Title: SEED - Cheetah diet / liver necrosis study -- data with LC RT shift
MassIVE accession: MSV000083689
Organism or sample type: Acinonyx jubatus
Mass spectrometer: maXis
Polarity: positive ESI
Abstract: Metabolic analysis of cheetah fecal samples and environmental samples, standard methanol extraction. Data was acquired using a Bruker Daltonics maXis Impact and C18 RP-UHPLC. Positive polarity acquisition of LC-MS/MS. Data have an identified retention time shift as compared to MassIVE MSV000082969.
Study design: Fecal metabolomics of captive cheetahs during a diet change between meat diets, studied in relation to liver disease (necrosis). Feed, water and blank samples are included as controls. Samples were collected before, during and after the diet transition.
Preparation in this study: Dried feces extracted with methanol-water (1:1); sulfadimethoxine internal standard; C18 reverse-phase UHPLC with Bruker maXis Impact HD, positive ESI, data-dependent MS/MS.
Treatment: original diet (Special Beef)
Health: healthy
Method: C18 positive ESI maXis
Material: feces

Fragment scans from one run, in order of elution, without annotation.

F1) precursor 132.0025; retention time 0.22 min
68.9834 8.1
70.0657 14.0
70.9814 7.5
84.0821 5.6
84.9602 100.0
86.9950 6.4
88.9507 9.0
88.9907 9.9
102.9714 10.5
105.0020 4.4
123.0161 4.6

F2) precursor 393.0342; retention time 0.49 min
110.9751 6.9
130.0485 4.4
138.9701 14.2
156.9807 99.9
157.9846 5.9
174.9914 100.0
175.9965 5.2
193.0017 57.1
204.0309 5.4
211.0115 5.4
256.9957 5.8
275.0060 36.1
293.0162 10.7

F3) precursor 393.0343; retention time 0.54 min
86.0962 7.9
116.0700 5.0
130.0498 4.5
132.1003 7.5
138.9707 8.6
156.9811 100.0
157.9829 4.2
174.9919 90.4
175.9942 6.8
185.0905 6.4
193.0018 50.6
204.0323 4.8
211.0111 7.4
256.9972 6.1
275.0062 27.1
293.0180 10.5

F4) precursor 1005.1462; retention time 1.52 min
160.0425 18.4
189.0678 22.2
191.0816 11.7
229.0602 6.0
277.1003 8.3
295.1107 9.6
321.0945 5.3
323.1051 100.0
324.1069 18.7
349.0882 5.2
367.0951 57.7
368.0985 14.9
384.1222 24.4
385.1139 4.2

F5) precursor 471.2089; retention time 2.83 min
132.0652 17.8
195.0761 65.9
196.0806 9.0
223.0715 100.0
224.0748 13.1
232.1455 4.1
294.1453 10.7
322.1428 5.8

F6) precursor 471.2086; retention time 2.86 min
132.0654 14.7
195.0769 73.4
196.0822 7.5
223.0711 100.0
224.0744 12.5
232.1430 5.1
294.1466 7.7
322.1417 7.2

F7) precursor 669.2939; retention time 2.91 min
86.0972 14.7
138.0569 7.4
159.0776 10.4
171.1119 11.3
204.0963 28.8
214.0822 38.6
232.0931 100.0
233.0965 9.2
258.1447 10.2
276.1561 30.6
299.1736 9.3
300.1556 9.1
317.1814 12.1
327.1657 30.7
345.1768 39.9
402.1987 20.8
507.2411 28.8
508.2456 7.9

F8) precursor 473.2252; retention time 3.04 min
116.0705 13.9
195.0766 59.5
196.0802 6.3
223.0713 100.0
224.0746 15.4
294.1449 10.3
322.1403 7.6

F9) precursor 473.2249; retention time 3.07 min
116.0707 12.9
187.1081 5.1
195.0765 60.4
196.0794 6.3
223.0715 100.0
224.0747 14.7
294.1446 12.9
322.1389 7.3

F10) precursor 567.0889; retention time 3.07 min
114.0367 4.9
122.0268 8.8
160.0427 100.0
161.0455 7.0
162.0541 11.8
177.0325 5.2
190.0502 8.9
217.0284 4.8
265.0652 5.9
283.0747 8.2
293.0592 17.7
294.0440 12.6
311.0699 24.4
321.0545 7.4
332.0595 7.1
349.0854 37.6
350.0896 7.7
470.1036 9.5

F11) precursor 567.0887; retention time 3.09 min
114.0376 5.6
122.0257 7.5
160.0426 100.0
161.0450 9.0
162.0533 11.6
177.0322 5.1
190.0507 9.2
213.1239 5.3
265.0656 5.9
283.0752 9.7
293.0593 16.0
294.0452 9.6
311.0695 19.5
332.0599 5.9
338.0822 5.1
349.0858 38.3
350.0882 8.5
470.1066 9.0

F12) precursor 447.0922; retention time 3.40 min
253.1141 4.1
271.0602 100.0
272.0641 17.4
350.1699 9.2

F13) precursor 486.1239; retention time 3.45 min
86.0967 8.6
107.0502 6.7
114.0370 33.1
132.1013 11.8
134.0602 6.8
160.0427 100.0
161.0445 10.4
162.0526 9.0
189.0677 6.0
197.1281 19.2
217.0620 17.3
243.0427 6.2
243.1330 13.4
255.0445 17.8
309.0555 9.3
331.0757 7.1
349.0856 49.1
350.0879 10.0

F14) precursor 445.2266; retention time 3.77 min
160.0430 5.7
184.0902 52.6
185.0970 28.9
186.1001 4.7
188.1080 8.2
201.1148 8.2
202.1223 13.2
216.1387 100.0
217.1430 22.7
220.1344 11.0
342.1632 11.5
401.2360 25.2
402.2402 6.0

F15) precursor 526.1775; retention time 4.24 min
387.1814 9.0
405.1938 8.6
467.1409 4.2
485.1520 56.5
486.1567 13.3
503.1625 100.0
504.1670 18.1
505.1646 9.1
512.2667 5.2

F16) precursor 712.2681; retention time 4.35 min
532.2042 2.0
534.2509 3.2
550.2158 47.6
551.2183 14.1
552.2205 4.8
568.2255 7.4
569.2308 2.4
712.2684 100.0

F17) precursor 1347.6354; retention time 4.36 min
333.2225 5.5
351.2345 7.7
462.2697 5.5
476.2490 55.1
477.2502 15.0
478.2566 10.2
479.2675 4.8
494.2581 58.8
495.2633 18.0
496.2678 7.7
512.2682 100.0
513.2708 33.5
514.2749 11.3
1023.5268 16.5
1024.5342 9.3
1025.5315 5.5

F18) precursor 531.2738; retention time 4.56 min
126.0224 15.9
130.0497 10.1
144.1012 11.2
148.0041 100.0
148.0591 9.2
208.0658 14.0
209.1320 11.8
262.1786 12.1
333.2256 12.6
335.2367 32.6
347.1862 13.6
370.1666 13.0
460.2531 41.1
461.2563 10.6
462.2650 9.4
472.1962 17.4
478.2621 28.4
531.2704 53.9

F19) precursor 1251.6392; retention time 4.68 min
145.0515 12.1
163.0618 23.4
247.0866 14.4
335.2337 10.3
353.2447 14.9
423.3630 37.9
424.3628 15.2
441.3765 21.5
460.2537 18.0
478.2619 100.0
479.2662 25.1
496.2729 77.1
518.2527 14.5
680.3046 35.3
681.3044 11.6
696.2742 24.4
697.2734 34.4
702.2866 10.2

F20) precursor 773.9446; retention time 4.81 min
319.2428 6.3
337.2534 24.9
338.2567 7.1
462.2677 100.0
463.2710 31.1
464.2689 9.2
480.2779 26.0
481.2810 8.1
498.2887 12.8
499.2912 4.2

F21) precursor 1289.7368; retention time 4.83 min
337.2536 9.4
462.2680 100.0
463.2720 28.2
464.2691 8.9
480.2784 70.1
481.2816 21.2
482.2813 6.3
498.2890 67.7
499.2924 19.1
500.2900 6.8
516.2991 35.1
517.3025 10.8
1013.5815 4.7
1031.5916 56.6
1032.5934 31.9
1033.5951 16.6
1034.5964 6.2

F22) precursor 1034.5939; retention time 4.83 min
337.2534 14.1
462.2681 100.0
463.2714 30.6
464.2699 8.6
480.2784 44.2
481.2817 14.0
482.2798 4.1
498.2885 29.5
499.2918 9.4
516.2990 10.8
1031.5906 6.9
1032.5941 4.6

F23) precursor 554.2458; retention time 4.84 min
500.2171 1.5
501.2189 0.6
518.2269 3.0
519.2277 1.1
536.2368 11.8
537.2397 3.5
538.2375 1.2
554.2463 100.0

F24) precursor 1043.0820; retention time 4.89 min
337.2523 12.8
462.2682 100.0
463.2708 27.7
464.2702 8.2
480.2783 49.1
481.2812 14.5
498.2894 42.0
499.2934 11.4
502.2594 5.8
516.2996 19.1
517.3019 5.3
520.2722 11.6
538.2817 78.2
539.2862 18.6
540.2839 7.3
1031.5873 15.7
1032.5977 10.5
1033.5958 4.9

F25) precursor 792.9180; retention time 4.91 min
126.0229 5.4
208.0649 4.6
319.2420 6.7
337.2529 27.0
338.2562 6.8
462.2675 100.0
463.2715 28.7
464.2676 8.9
480.2781 19.6
481.2794 5.7
498.2870 7.7
500.2158 34.1
501.2189 10.3
518.2240 9.6
520.2682 7.4
538.2816 16.4
554.2468 15.1
560.2659 6.6

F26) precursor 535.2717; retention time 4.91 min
126.0221 18.5
148.0038 87.2
208.0634 14.3
227.1429 13.1
319.2418 15.9
337.2527 55.7
338.2561 16.7
395.2561 31.0
413.2667 37.0
462.2670 100.0
463.2709 29.8
464.2679 9.8
484.2495 47.5
485.2512 9.4
500.2132 23.0
502.2603 39.0
518.2262 12.9
520.2693 18.6

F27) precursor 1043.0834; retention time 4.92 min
337.2545 15.2
462.2689 100.0
463.2726 33.3
464.2690 8.1
480.2786 51.8
481.2827 16.3
498.2883 38.5
499.2926 10.9
502.2621 5.0
516.3001 20.0
517.2993 5.5
520.2723 14.8
538.2812 70.7
539.2842 21.9
540.2792 7.2
1031.5876 15.0
1032.5907 9.8
1033.5952 5.5

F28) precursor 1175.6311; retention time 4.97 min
337.2514 4.7
462.2675 100.0
463.2707 32.5
464.2675 9.0
480.2791 45.2
481.2817 15.4
482.2747 4.5
498.2887 52.7
499.2935 14.7
500.2892 6.3
516.3021 6.0
698.2884 5.5

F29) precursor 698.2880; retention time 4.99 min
109.0278 7.3
127.0367 1.2
141.0205 1.2
163.0618 3.8
169.0482 5.5
187.0600 1.7
229.0696 2.3
421.3474 2.6
439.3576 3.5
440.3622 2.1
457.3650 5.9
518.2254 2.7
519.2364 1.2
536.2325 10.3
537.2378 2.4
554.2464 5.2
583.2428 1.2
698.2873 100.0

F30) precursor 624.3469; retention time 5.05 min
477.9895 4.6
540.0067 11.4
622.0289 100.0

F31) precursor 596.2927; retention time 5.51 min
271.2081 1.1
299.1386 2.1
379.3007 1.4
395.2921 1.4
397.3073 1.9
431.3215 1.2
433.3293 1.7
516.2124 6.1
517.2117 1.7
534.2200 14.9
535.2234 4.8
560.2757 2.1
576.2730 1.4
578.2860 8.3
579.2856 2.3
580.2949 1.4
594.2769 21.1
596.2927 100.0

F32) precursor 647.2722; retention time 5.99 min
190.0849 5.8
205.0969 8.4
255.1121 9.7
283.1088 4.3
285.1234 4.1
286.1286 7.1
299.1398 100.0
300.1423 20.6
301.1182 10.5
327.1351 8.2
329.1513 4.7
413.1700 4.9
441.1664 14.7
442.1691 5.5
443.1809 11.5
647.2718 42.2

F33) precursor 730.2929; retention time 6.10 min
462.2595 5.2
536.2362 100.0
537.2416 29.3
538.2314 11.3
542.2422 5.8
554.2479 62.7
555.2482 17.3
556.2510 5.6
730.2944 43.3

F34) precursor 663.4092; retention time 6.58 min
174.0591 5.4
190.0860 6.7
255.1131 10.6
299.1394 6.3
300.1460 8.3
313.1546 100.0
314.1591 23.6
315.1374 8.1
329.1541 6.1
341.1500 8.6
427.1879 4.1
455.1808 14.0
456.1879 5.6
457.1961 12.9
458.1989 4.6
661.2850 45.2

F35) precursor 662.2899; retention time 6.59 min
190.0862 6.9
205.0986 6.5
255.1120 14.0
283.1100 4.1
299.1390 4.1
300.1477 6.8
313.1550 100.0
314.1591 20.7
315.1340 6.5
329.1483 4.4
341.1491 8.4
427.1866 5.4
455.1816 15.4
456.1833 5.1
457.1962 11.7
458.2017 4.2
662.2902 15.2

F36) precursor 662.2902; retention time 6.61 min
190.0875 4.4
255.1132 13.1
283.1059 5.2
299.1395 7.4
300.1461 5.9
313.1550 100.0
314.1583 23.1
315.1328 7.3
341.1512 8.8
425.1670 4.4
427.1867 5.1
455.1817 12.3
457.1973 13.1
662.2894 14.9

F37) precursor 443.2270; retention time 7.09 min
384.1936 5.5
402.2001 67.6
403.2051 14.1
404.1947 7.8
420.2085 100.0
421.2130 24.3
422.2057 8.8
438.2170 15.2

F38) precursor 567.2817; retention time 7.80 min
409.3292 4.7
567.2791 100.0

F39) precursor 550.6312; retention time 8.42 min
298.3439 2.7
550.6277 100.0

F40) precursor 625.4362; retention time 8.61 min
477.9918 5.3
540.0087 12.5
558.0187 4.6
622.0286 100.0
623.0333 23.8

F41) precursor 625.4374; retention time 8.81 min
477.9891 4.5
540.0059 13.9
558.0179 4.7
622.0291 100.0
623.0336 25.7

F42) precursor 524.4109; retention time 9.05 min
99.0633 5.7
123.0403 8.0
181.0842 5.5
210.1115 5.3
279.1267 5.7
281.1333 8.7
522.5966 100.0

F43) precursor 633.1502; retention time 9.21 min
223.0616 3.6
225.0572 2.5
227.0402 1.6
266.9971 1.5
286.0081 1.5
287.0067 1.8
299.0670 1.7
300.0615 1.8
301.0561 1.6
343.0146 1.5
355.0701 4.4
356.0753 2.7
357.0689 8.0
358.0703 1.8
361.0222 1.5
372.0967 1.8
373.1056 1.5
633.1505 100.0

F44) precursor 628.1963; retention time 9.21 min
223.0638 51.1
224.0661 9.6
225.0469 20.5
266.9997 12.7
281.0513 24.0
285.0092 31.8
286.0111 9.8
297.0848 9.0
299.0609 36.9
300.0645 6.5
341.0189 13.3
355.0696 100.0
356.0706 37.1
357.0681 25.5
359.0284 24.8
371.1001 15.9
372.1024 12.0
429.0896 8.4

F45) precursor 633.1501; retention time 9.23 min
73.0479 2.3
184.8903 1.9
197.0796 1.6
209.0328 2.3
223.0651 4.2
225.0585 2.2
281.0504 3.0
285.0050 3.9
287.0078 2.4
299.0602 2.4
300.0583 1.8
301.0555 2.4
355.0704 1.9
356.0694 2.7
357.0674 5.4
358.0658 2.0
375.0929 1.6
633.1512 100.0

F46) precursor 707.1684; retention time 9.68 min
109.1033 1.7
123.0390 3.0
137.0576 2.0
223.0628 2.2
283.0519 1.9
285.0129 1.7
285.1324 1.6
301.0639 1.7
341.0175 2.1
355.0685 3.0
356.0699 5.8
357.0694 4.8
358.0692 2.7
360.0258 2.3
361.0256 3.1
362.0259 1.7
705.4966 1.8
707.1683 100.0

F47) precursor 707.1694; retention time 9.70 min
149.0425 1.2
223.0638 2.8
225.0635 2.5
267.9987 1.2
299.0627 1.8
301.0602 2.0
341.0184 1.4
342.0152 1.3
344.0169 1.5
355.0686 3.3
356.0699 4.5
357.0697 3.9
359.0300 1.6
361.0253 1.7
373.0988 1.3
430.0934 1.6
431.0865 1.1
707.1687 100.0

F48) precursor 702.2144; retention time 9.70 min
149.0451 11.6
223.0637 39.6
225.0424 17.9
266.9980 19.0
281.0511 27.9
285.0103 32.1
299.0610 36.1
300.0607 13.5
341.0152 19.2
342.0233 11.1
355.0695 100.0
356.0704 29.4
357.0676 19.3
359.0261 20.8
371.1023 24.0
372.1070 8.3
429.0862 23.5
430.0842 13.6

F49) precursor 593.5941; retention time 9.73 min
123.0805 5.4
179.0037 5.3
184.8871 8.2
284.8232 6.7
309.3250 28.3
310.2558 5.3
310.3111 100.0
311.3170 37.2
327.3366 41.5
328.3385 13.0
591.4364 6.2
593.5992 7.2

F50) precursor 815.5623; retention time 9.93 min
123.0431 9.2
181.0861 4.8
284.8226 4.4
815.5597 100.0

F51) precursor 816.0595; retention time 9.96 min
82.9440 5.4
184.8899 6.5
621.4401 5.4
816.0629 100.0

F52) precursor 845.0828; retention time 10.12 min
123.0442 7.0
237.1067 4.7
284.8162 4.7
845.0834 100.0

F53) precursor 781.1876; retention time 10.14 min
223.0659 3.8
281.0515 3.3
283.0482 2.7
285.0104 2.7
299.0643 6.1
300.0644 3.4
301.0612 5.1
341.0222 2.8
355.0700 13.0
356.0722 5.2
357.0677 7.3
358.0680 3.0
359.0280 4.5
371.1028 2.7
372.1034 2.5
373.0998 2.8
431.0959 4.0
781.1876 100.0

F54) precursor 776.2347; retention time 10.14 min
223.0641 29.9
266.9966 9.2
281.0511 19.2
285.0102 17.4
297.0819 8.5
299.0630 28.0
300.0617 8.3
341.0195 16.3
355.0696 100.0
356.0710 36.5
357.0658 14.0
359.0280 31.0
360.0304 10.4
361.0286 7.2
371.1008 31.5
372.1038 17.5
429.0875 21.1
430.0899 15.0

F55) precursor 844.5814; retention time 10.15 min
123.0434 6.2
184.8904 4.8
190.9023 2.8
313.1189 3.0
781.1865 3.0
783.1870 10.0
784.1360 3.7
784.1898 4.5
844.5826 100.0

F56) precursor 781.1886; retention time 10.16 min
223.0630 4.8
224.0650 3.8
281.0513 2.4
283.0470 2.4
285.0094 3.8
299.0615 6.8
300.0653 3.7
301.0602 2.6
341.0186 3.2
355.0717 10.7
356.0700 7.9
357.0705 12.0
358.0634 2.6
360.0302 2.6
361.0278 4.8
371.1008 2.8
373.1006 4.2
781.1873 100.0

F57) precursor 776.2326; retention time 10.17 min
167.0550 9.5
223.0640 30.9
225.0431 10.4
281.0515 22.8
285.0099 28.0
297.0843 9.1
299.0625 58.3
301.0593 9.5
341.0154 23.0
355.0695 100.0
356.0692 26.1
357.0667 24.5
359.0291 37.8
360.0270 14.8
371.1008 40.6
429.0881 28.8
430.0909 13.3
445.1219 8.4

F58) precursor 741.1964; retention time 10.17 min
73.0481 14.5
147.0673 13.8
149.0441 42.3
167.0569 21.7
221.0853 15.2
225.0442 25.5
239.0930 23.8
281.0510 48.8
299.0612 100.0
300.0654 18.7
301.0607 21.6
344.9759 14.7
355.0712 24.1
359.0275 39.5
360.0293 11.3
361.0182 11.1
415.0348 25.8
416.0372 12.1

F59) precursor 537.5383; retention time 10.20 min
123.0412 10.1
137.1363 5.0
281.2931 10.1
282.2803 100.0
283.2828 29.3
299.3031 18.5
300.3069 5.8
318.7905 13.9
319.8009 5.6
336.7993 7.8
363.1737 6.6
363.7918 9.0
381.7969 7.9
408.7885 8.7
453.7883 6.3
471.7946 5.8
535.2501 7.2
537.5408 7.0

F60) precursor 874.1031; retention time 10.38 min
123.0444 2.7
311.1456 3.7
872.5924 3.3
874.1031 100.0
